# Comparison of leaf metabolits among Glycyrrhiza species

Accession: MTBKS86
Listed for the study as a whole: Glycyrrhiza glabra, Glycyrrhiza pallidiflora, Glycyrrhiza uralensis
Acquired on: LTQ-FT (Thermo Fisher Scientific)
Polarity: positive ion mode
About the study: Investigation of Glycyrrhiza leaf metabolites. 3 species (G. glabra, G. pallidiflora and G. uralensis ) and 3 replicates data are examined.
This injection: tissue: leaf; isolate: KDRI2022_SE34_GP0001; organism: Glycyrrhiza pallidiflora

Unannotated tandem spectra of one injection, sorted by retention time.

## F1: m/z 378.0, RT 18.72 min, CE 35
310.0[100.0]

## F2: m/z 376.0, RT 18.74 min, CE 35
307.9[100.0]

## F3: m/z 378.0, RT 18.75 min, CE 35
310.0[100.0]

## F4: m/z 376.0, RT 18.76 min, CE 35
308.0[100.0]

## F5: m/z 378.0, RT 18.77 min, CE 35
310.0[100.0]

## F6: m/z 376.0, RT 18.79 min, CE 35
308.0[100.0]

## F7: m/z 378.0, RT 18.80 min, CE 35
310.0[100.0]

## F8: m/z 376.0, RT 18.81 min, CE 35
308.0[100.0]

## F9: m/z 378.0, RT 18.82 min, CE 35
310.0[100.0]

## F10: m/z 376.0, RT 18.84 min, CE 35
308.0[100.0]

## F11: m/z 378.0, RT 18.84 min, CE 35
309.9[100.0]

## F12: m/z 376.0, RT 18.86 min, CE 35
308.0[100.0]

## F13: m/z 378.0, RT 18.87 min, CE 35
310.0[100.0]

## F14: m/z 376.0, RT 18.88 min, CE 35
308.0[100.0]

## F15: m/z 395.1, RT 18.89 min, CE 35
233.1[100.0];
377.1[24.9];
185.0[8.0];
215.0[4.5]

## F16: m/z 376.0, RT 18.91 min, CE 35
308.0[100.0]

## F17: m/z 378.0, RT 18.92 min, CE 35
309.9[100.0]

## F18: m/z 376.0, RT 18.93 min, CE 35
308.0[100.0]

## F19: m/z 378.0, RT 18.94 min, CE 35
310.0[100.0]

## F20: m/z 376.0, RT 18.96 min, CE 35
308.0[100.0]

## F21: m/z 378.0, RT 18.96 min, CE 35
310.0[100.0]

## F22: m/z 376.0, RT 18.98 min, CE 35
308.0[100.0]

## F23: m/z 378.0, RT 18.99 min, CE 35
310.0[100.0]

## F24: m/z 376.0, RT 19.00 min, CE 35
307.9[100.0]

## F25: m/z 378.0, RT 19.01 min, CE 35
309.9[100.0]

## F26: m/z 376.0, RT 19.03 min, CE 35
308.0[100.0]

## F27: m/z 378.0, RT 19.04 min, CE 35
310.0[100.0]

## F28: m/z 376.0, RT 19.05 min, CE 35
308.0[100.0]

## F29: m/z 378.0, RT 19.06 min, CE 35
310.0[100.0]

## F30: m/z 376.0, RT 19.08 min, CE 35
308.0[100.0]
